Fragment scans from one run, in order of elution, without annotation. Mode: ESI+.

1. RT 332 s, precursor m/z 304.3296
97.064[218]  124.123[260]  130.132[193]  131.084[176]  145.062[185]  153.133[176]
169.103[168]  169.121[202]  189.090[168]  189.115[168]  211.059[218]  212.237[1000]
213.153[185]  236.095[218]  243.171[202]  257.090[185]  267.155[176]  293.859[176]

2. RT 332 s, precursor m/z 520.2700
105.033[408]  149.060[1000]  150.062[163]  163.074[210]  184.074[319]  193.087[249]
194.086[191]  215.023[109]  267.190[109]  275.199[160]  293.100[521]  337.129[195]
365.153[109]  498.502[113]  503.181[128]  517.289[109]  517.321[125]  518.335[109]

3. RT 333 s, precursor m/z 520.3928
106.035[90]  110.109[90]  125.004[158]  149.059[120]  163.076[218]  164.078[102]
164.106[90]  183.102[90]  184.073[1000]  209.152[90]  245.150[90]  293.102[113]
308.205[102]  337.129[158]  442.486[90]  487.300[102]  505.143[102]  518.318[120]

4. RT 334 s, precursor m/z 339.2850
163.078[42]  305.207[43]  337.106[1000]

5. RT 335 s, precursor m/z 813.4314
141.072[429]  155.086[597]  183.117[468]  195.119[390]  196.120[480]  209.134[1000]
251.180[585]  252.183[468]  312.212[441]  329.174[403]  393.201[571]  432.244[480]
453.229[545]  466.525[415]  513.243[636]  573.267[740]  733.353[896]  754.359[403]

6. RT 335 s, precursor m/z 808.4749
105.070[164]  131.085[111]  143.087[108]  155.087[94]  195.119[137]  251.181[243]
311.205[197]  371.223[342]  372.225[137]  431.246[385]  432.247[97]  443.666[86]
491.262[294]  552.285[81]  671.339[232]  731.348[1000]  732.356[407]  763.813[129]

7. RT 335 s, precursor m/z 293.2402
105.035[491]  107.047[434]  108.055[453]  115.034[396]  117.069[377]  121.065[377]
122.076[396]  146.076[453]  151.076[415]  151.113[415]  167.107[453]  172.081[472]
177.059[453]  223.137[1000]  247.165[396]  257.185[434]  265.218[396]  275.201[736]

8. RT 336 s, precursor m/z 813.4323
93.067[750]  117.070[641]  119.085[562]  129.069[1000]  131.086[953]  132.089[656]
156.089[641]  157.102[688]  159.112[531]  181.097[656]  183.117[641]  209.134[625]
210.138[547]  251.179[875]  333.192[656]  368.208[516]  432.266[484]  809.391[516]

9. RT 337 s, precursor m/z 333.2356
105.035[252]  105.071[41]  115.054[41]  149.060[1000]  150.065[134]  183.138[45]
247.024[43]  279.233[50]  315.184[58]

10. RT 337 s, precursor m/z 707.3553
137.100[62]  163.158[78]  265.147[60]  276.163[68]  283.965[62]  319.227[68]
338.101[62]  345.197[60]  365.138[1000]  366.139[281]  376.252[62]  399.238[104]
405.231[60]  445.154[60]  480.321[60]  599.444[70]  606.356[62]  661.298[62]

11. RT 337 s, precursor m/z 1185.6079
117.069[400]  143.087[445]  193.103[382]  503.267[536]  563.293[400]  766.345[454]
826.360[445]  885.386[600]  886.386[473]  945.402[727]  946.403[636]  1005.423[945]
1006.434[445]  1065.452[1000]  1066.449[536]  1125.472[482]  1126.474[482]  1182.528[418]

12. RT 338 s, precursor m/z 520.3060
104.114[105]  104.953[98]  105.033[367]  106.035[98]  117.090[188]  124.997[94]
163.076[1000]  164.081[184]  221.119[262]  235.817[102]  239.166[94]  261.109[105]
279.832[102]  313.181[113]  342.682[105]  377.201[105]  436.293[105]  503.245[160]

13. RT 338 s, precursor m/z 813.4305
131.048[533]  132.083[622]  133.058[555]  141.071[866]  145.105[1000]  193.099[533]
210.130[533]  213.109[555]  217.119[533]  252.184[600]  268.127[511]  311.200[711]
432.260[533]  493.300[533]  513.246[644]  542.319[533]  664.138[555]  732.343[622]

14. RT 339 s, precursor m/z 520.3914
104.106[750]  105.033[219]  117.092[469]  124.999[576]  163.075[1000]  164.082[161]
166.063[196]  184.073[754]  185.076[178]  207.063[156]  221.118[455]  222.120[161]
239.128[170]  369.133[143]  502.329[286]  503.227[161]  503.324[138]  518.312[152]

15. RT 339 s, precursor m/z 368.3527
95.086[72]  106.052[72]  106.087[137]  111.077[75]  115.071[72]  119.085[72]
151.107[121]  167.102[75]  179.104[82]  179.142[127]  241.197[82]  285.148[75]
293.219[108]  307.261[268]  308.265[170]  320.229[78]  351.253[95]  366.138[1000]

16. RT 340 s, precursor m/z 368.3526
105.037[54]  106.085[173]  211.126[52]  227.056[49]  256.147[65]  267.165[74]
305.224[52]  307.264[294]  308.267[76]  317.141[56]  322.674[56]  326.694[52]
327.661[54]  351.249[88]  365.140[103]  365.206[54]  366.138[1000]  366.246[56]

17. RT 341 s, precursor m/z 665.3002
111.079[51]  167.110[51]  182.118[53]  221.133[59]  241.116[53]  281.871[53]
309.102[55]  337.104[376]  338.110[90]  351.120[1000]  352.127[297]  365.139[59]
381.215[53]  487.343[68]  501.285[53]  512.682[55]  539.318[59]  663.276[75]

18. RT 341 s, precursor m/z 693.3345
140.077[96]  147.083[104]  181.101[112]  195.075[96]  218.136[104]  221.159[104]
223.129[108]  275.202[112]  276.166[104]  324.172[104]  351.117[538]  352.130[183]
365.135[1000]  366.134[325]  367.139[129]  383.190[100]  477.214[100]  651.086[108]

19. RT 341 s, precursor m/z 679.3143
135.116[45]  141.076[48]  184.071[41]  293.217[59]  337.106[496]  338.108[108]
341.193[41]  351.116[398]  352.128[79]  352.168[43]  365.137[1000]  366.141[263]
367.152[52]  422.251[45]  437.681[41]  462.131[41]  482.737[50]  677.404[43]

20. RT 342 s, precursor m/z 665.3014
122.894[53]  178.081[43]  202.079[43]  225.145[43]  240.151[45]  272.222[57]
337.105[779]  338.107[200]  351.121[1000]  352.122[247]  353.134[72]  405.214[45]
425.239[41]  497.677[43]  625.023[43]  662.310[48]  663.328[53]

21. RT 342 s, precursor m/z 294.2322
95.049[677]  112.038[1000]  135.015[677]  142.157[588]  157.090[647]  163.079[882]
189.011[647]  190.122[765]  194.159[794]  195.055[794]  201.060[647]  220.179[706]
231.202[647]  249.069[677]  253.187[706]  261.209[618]  270.839[677]  286.072[677]

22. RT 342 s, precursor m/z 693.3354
111.046[57]  135.045[53]  210.098[72]  268.121[55]  294.828[55]  337.104[79]
338.121[55]  351.119[485]  352.126[182]  365.136[1000]  366.141[186]  367.101[55]
421.218[70]  431.278[77]  483.248[55]  507.241[55]  511.688[55]  690.405[57]

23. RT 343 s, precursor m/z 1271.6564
181.098[237]  219.116[237]  221.135[219]  256.121[288]  529.287[256]  851.382[306]
911.401[338]  912.397[363]  971.435[394]  1031.443[444]  1091.467[638]  1092.463[263]
1151.489[1000]  1152.487[550]  1211.524[807]  1212.514[369]  1213.510[356]  1267.571[344]

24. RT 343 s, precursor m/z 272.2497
90.055[343]  91.054[66]  95.085[314]  96.090[86]  97.100[100]  109.031[63]
109.101[380]  111.046[71]  123.115[131]  135.116[63]  139.109[74]  165.157[63]
183.175[1000]  184.176[274]  200.097[74]  219.167[66]  228.998[71]  254.208[154]

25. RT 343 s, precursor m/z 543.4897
157.124[41]  272.222[1000]  273.227[187]  337.102[44]

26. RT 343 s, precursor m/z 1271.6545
210.142[380]  257.128[302]  319.170[341]  590.316[364]  649.334[480]  650.338[349]
911.419[318]  971.422[713]  1031.449[597]  1091.470[852]  1092.477[1000]  1151.487[736]
1152.494[496]  1211.518[930]  1212.506[589]  1213.517[333]  1267.587[589]  1268.566[426]

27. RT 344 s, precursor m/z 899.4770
91.053[866]  119.083[866]  143.085[750]  145.104[731]  183.119[673]  193.100[769]
195.118[943]  209.133[769]  277.194[1000]  278.195[654]  316.179[885]  337.212[808]
419.222[827]  479.245[904]  600.282[904]  614.821[654]  719.327[712]  846.860[615]

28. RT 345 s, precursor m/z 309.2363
91.053[54]  105.031[49]  113.091[61]  123.044[105]  128.074[63]  135.121[59]
145.102[56]  151.073[59]  163.112[59]  192.087[54]  193.122[1000]  194.126[258]
197.160[68]  224.102[59]  291.168[52]  291.200[77]  292.193[75]  293.218[87]

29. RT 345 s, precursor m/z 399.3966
296.295[1000]  297.298[265]  298.299[60]

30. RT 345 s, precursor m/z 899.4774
119.086[870]  128.064[630]  141.072[870]  143.088[739]  155.084[761]  167.084[957]
179.090[935]  195.114[674]  221.130[826]  235.146[783]  245.140[1000]  277.191[957]
323.185[674]  518.278[717]  599.289[1000]  659.301[696]  849.823[804]  897.451[717]

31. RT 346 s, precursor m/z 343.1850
105.033[252]  106.038[78]  117.069[43]  119.089[58]  139.055[52]  141.090[45]
163.075[1000]  164.077[107]  165.081[43]  217.066[45]  235.213[50]  241.123[54]
244.052[45]  305.085[52]  323.260[45]  327.190[49]  341.152[45]  341.354[56]

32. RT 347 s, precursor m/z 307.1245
105.036[164]  108.016[90]  125.096[90]  135.078[145]  145.985[102]  151.102[86]
151.989[90]  153.091[133]  154.099[105]  163.076[449]  164.080[180]  165.091[152]
192.112[94]  261.225[90]  263.203[277]  273.188[156]  291.195[1000]  292.205[141]

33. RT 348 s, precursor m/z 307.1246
105.034[201]  109.027[86]  109.101[117]  113.060[58]  121.101[61]  153.090[65]
163.076[1000]  164.077[68]  165.090[152]  171.100[105]  172.144[63]  175.124[77]
197.085[58]  245.189[93]  263.198[77]  289.225[72]  291.196[673]  292.197[112]

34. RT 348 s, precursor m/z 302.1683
105.033[290]  106.036[67]  109.100[59]  120.087[59]  163.076[1000]  164.079[131]
165.082[61]  261.202[53]  269.222[61]  283.218[53]  287.210[59]

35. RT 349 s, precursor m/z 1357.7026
439.276[276]  555.303[260]  877.385[358]  938.435[309]  1057.454[586]  1058.446[520]
1058.491[309]  1117.485[414]  1177.500[1000]  1178.503[740]  1237.532[602]  1238.535[723]
1239.533[301]  1297.551[789]  1298.546[691]  1299.548[586]  1353.612[284]  1354.607[284]

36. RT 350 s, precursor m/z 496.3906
104.106[1000]  105.109[242]  125.005[305]  153.090[379]  159.107[274]  184.073[937]
191.182[274]  261.110[295]  311.179[305]  328.043[253]  332.200[253]  355.171[253]
375.111[253]  439.163[295]  443.323[347]  478.332[432]  479.334[347]  494.400[253]

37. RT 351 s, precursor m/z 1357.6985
299.172[260]  337.103[293]  615.332[350]  736.398[260]  937.413[333]  1057.461[456]
1058.481[236]  1117.474[382]  1118.494[382]  1177.500[578]  1178.513[309]  1237.526[1000]
1239.532[398]  1297.551[651]  1298.542[765]  1300.537[342]  1352.595[268]  1353.596[301]

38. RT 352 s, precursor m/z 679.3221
337.105[373]  338.107[158]  339.107[41]  365.135[1000]  366.140[215]  367.134[56]
367.167[49]

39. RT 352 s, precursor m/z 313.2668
105.034[296]  105.072[55]  123.081[62]  125.061[52]  134.078[60]  149.060[1000]
150.062[139]  165.068[55]  167.068[60]  167.110[52]  183.145[55]  205.160[75]
208.089[52]  219.212[55]  276.199[57]  279.234[55]  290.169[70]  294.233[60]

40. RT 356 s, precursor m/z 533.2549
105.033[163]  163.075[116]  362.128[1000]  363.129[115]  503.139[302]  504.139[86]
521.148[49]

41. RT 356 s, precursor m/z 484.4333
105.034[92]  133.086[241]  163.075[117]  163.956[98]  165.965[89]  197.015[83]
221.142[187]  229.211[143]  265.137[89]  327.202[276]  336.049[121]  338.044[203]
352.052[83]  427.113[114]  444.092[83]  467.357[1000]  468.365[235]  469.363[114]

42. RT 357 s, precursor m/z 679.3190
337.105[1000]  338.109[181]  339.108[47]  365.137[711]  366.142[213]

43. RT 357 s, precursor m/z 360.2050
105.034[338]  163.075[1000]  164.078[102]

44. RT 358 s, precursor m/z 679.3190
132.156[48]  337.104[792]  338.107[193]  339.187[48]  365.135[1000]  366.139[242]
368.148[44]  676.389[43]  676.429[47]

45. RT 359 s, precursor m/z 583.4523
99.082[333]  115.075[469]  121.065[469]  133.087[543]  147.085[420]  165.090[494]
177.109[555]  215.161[407]  216.163[333]  233.184[716]  273.205[432]  337.104[494]
361.240[457]  420.174[358]  574.877[1000]  575.375[531]  581.326[519]  581.427[420]

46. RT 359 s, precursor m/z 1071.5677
223.142[862]  276.181[523]  329.228[523]  365.147[538]  389.246[554]  449.275[615]
509.286[554]  591.295[615]  651.306[446]  711.336[538]  712.341[738]  771.355[846]
772.349[461]  831.377[800]  832.387[1000]  891.402[569]  892.380[661]  1067.512[554]

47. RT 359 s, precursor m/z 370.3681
106.087[714]  107.093[667]  111.079[547]  141.123[571]  163.112[500]  164.963[500]
183.137[690]  235.079[667]  251.235[571]  258.162[547]  268.269[547]  279.071[619]
291.159[619]  298.104[595]  309.278[1000]  323.686[595]  345.148[595]  368.150[714]

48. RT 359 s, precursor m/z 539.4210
121.066[1000]  129.095[333]  133.085[808]  163.104[321]  177.111[564]  177.129[500]
227.943[385]  233.190[333]  235.213[359]  295.193[333]  303.154[346]  338.177[346]
370.734[346]  474.785[897]  530.849[846]  531.358[936]  533.831[539]  537.333[449]

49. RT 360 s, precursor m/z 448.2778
103.047[67]  105.032[249]  116.970[70]  133.087[152]  149.059[272]  163.075[1000]
164.080[85]  177.112[64]  188.099[70]  289.137[70]  290.217[73]  293.712[70]
311.200[67]  323.185[70]  383.118[64]  387.244[67]  409.122[70]  438.688[70]

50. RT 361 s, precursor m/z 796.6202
121.068[488]  121.104[381]  125.097[345]  127.086[286]  133.087[452]  167.107[298]
177.115[702]  203.075[286]  217.145[298]  222.121[309]  233.189[1000]  234.194[488]
243.118[286]  263.169[298]  497.260[440]  699.336[345]  779.518[857]  780.502[429]

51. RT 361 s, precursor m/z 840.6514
119.084[581]  121.064[860]  133.092[674]  135.084[697]  149.057[605]  163.071[535]
187.118[697]  211.123[535]  246.156[605]  267.174[558]  354.231[721]  359.199[674]
495.108[697]  521.239[674]  687.796[605]  716.230[581]  747.342[535]  823.539[1000]

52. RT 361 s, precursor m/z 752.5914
117.071[750]  119.085[437]  129.071[515]  199.122[437]  217.168[531]  233.189[484]
263.160[406]  309.197[515]  419.184[406]  424.227[406]  459.236[453]  484.234[578]
507.270[609]  514.247[594]  544.256[469]  735.483[1000]  736.495[547]  749.455[406]

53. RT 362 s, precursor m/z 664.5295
105.033[542]  121.067[305]  165.093[313]  233.196[373]  277.218[347]  334.157[229]
347.231[246]  357.202[313]  362.133[483]  365.137[1000]  366.139[449]  375.168[237]
410.176[229]  482.746[229]  493.262[229]  565.338[229]  647.430[856]  648.436[305]

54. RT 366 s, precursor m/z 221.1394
93.002[64]  105.034[1000]  106.040[212]  116.999[114]  132.976[64]  149.980[68]
150.989[71]  154.815[68]  160.920[77]  160.991[107]  163.075[359]  179.002[344]
183.029[68]  197.014[107]  200.057[92]  209.022[68]  209.053[86]  215.024[190]

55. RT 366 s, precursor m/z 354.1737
95.051[290]  105.034[1000]  106.038[276]  107.088[250]  111.090[276]  123.115[263]
145.062[276]  163.075[711]  186.029[250]  267.054[303]  281.106[382]  282.175[250]
303.069[500]  321.165[263]  333.194[276]  335.262[290]  339.271[290]  346.180[290]

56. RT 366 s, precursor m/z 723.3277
381.110[1000]  382.113[272]  383.110[112]  384.114[46]

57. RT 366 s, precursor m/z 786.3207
105.033[292]  106.072[65]  163.074[87]  179.002[180]  197.012[135]  259.063[92]
340.069[132]  441.281[70]  443.079[87]  444.097[990]  445.098[386]  445.746[70]
462.111[1000]  463.117[227]  464.118[162]  612.811[65]  620.265[67]  756.293[97]

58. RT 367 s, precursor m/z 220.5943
105.033[955]  106.042[121]  123.115[70]  146.967[73]  150.984[126]  160.991[84]
163.075[668]  164.078[155]  179.002[169]  191.051[73]  192.058[76]  197.013[298]
198.017[79]  200.059[194]  209.065[1000]  211.059[73]  215.024[256]  218.070[660]

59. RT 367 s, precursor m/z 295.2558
119.082[169]  135.078[146]  139.116[116]  147.118[285]  151.114[386]  153.088[172]
161.132[127]  165.128[202]  175.151[139]  178.998[127]  207.140[157]  217.190[135]
231.213[154]  241.197[172]  257.248[146]  259.204[206]  277.217[1000]  278.223[449]

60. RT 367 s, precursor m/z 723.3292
381.111[1000]  382.115[268]  383.112[118]

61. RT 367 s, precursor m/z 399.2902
98.983[61]  101.097[48]  105.034[191]  107.039[41]  143.012[110]  163.076[204]
199.073[840]  200.076[126]  201.091[45]  213.129[41]  225.092[87]  243.098[59]
299.161[1000]  299.241[50]  300.168[143]  305.870[41]  333.274[41]

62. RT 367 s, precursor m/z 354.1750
105.033[893]  163.076[1000]  165.129[205]  200.038[170]  202.183[223]  223.086[179]
233.190[196]  253.089[170]  285.060[223]  293.118[607]  294.125[188]  334.291[205]
352.374[179]

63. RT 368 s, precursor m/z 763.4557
221.055[72]  321.142[65]  365.136[118]  366.140[42]  421.233[1000]  422.236[161]

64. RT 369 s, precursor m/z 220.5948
105.033[777]  112.992[81]  117.002[119]  125.095[77]  160.988[77]  163.076[410]
179.000[142]  197.013[148]  197.071[77]  200.059[100]  204.053[77]  209.065[1000]
210.069[90]  211.068[123]  215.024[113]  216.021[71]  218.069[481]  219.070[84]

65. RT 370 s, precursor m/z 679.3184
337.105[402]  338.106[118]  365.136[1000]  366.139[193]  367.139[52]

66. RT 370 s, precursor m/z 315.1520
105.034[340]  106.946[52]  109.100[59]  111.115[56]  149.060[1000]  150.061[87]
177.162[49]  178.995[52]  209.039[47]  227.967[52]  239.135[49]  245.224[47]
255.098[49]  262.219[56]  263.239[73]  279.234[54]  307.155[66]  313.276[80]

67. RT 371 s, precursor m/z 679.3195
337.104[389]  337.208[54]  338.109[133]  339.108[52]  365.136[1000]  366.140[339]
367.143[53]

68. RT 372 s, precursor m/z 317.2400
105.034[509]  124.156[84]  135.114[69]  137.130[69]  149.059[1000]  150.062[193]
151.062[156]  151.144[84]  161.136[62]  167.041[87]  194.215[91]  205.157[69]
245.221[73]  263.230[87]  273.134[91]  295.201[87]  296.154[76]  300.229[80]

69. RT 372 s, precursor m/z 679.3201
337.105[341]  338.107[70]  365.135[1000]  366.139[181]

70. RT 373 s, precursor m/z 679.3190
337.105[371]  338.107[87]  365.136[1000]  366.140[210]  367.138[61]

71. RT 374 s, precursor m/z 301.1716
100.082[800]  125.132[733]  128.982[733]  160.991[733]  161.140[833]  169.048[933]
240.130[900]  245.080[933]  246.234[933]  249.229[667]  255.206[1000]  257.099[700]
261.067[800]  262.157[933]  263.237[733]  265.160[667]  279.088[933]  299.104[767]

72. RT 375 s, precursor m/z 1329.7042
311.184[330]  468.303[349]  909.436[311]  910.428[359]  1029.462[631]  1091.472[369]
1149.498[485]  1150.468[379]  1150.526[670]  1152.512[311]  1209.526[1000]  1210.517[883]
1211.528[689]  1269.548[981]  1270.545[476]  1271.552[534]  1272.570[398]  1325.618[301]

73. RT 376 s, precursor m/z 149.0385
105.035[1000]  107.088[188]  121.027[846]

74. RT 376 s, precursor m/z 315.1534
105.034[312]  106.038[59]  107.037[68]  122.109[65]  123.115[62]  129.073[65]
149.060[1000]  150.064[96]  161.132[74]  163.074[59]  189.164[82]  213.098[68]
245.215[105]  266.138[74]  269.160[62]  282.158[74]  297.137[62]  307.172[71]

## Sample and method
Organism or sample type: Homo sapiens
MS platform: maXis
Material: skin swab
Title: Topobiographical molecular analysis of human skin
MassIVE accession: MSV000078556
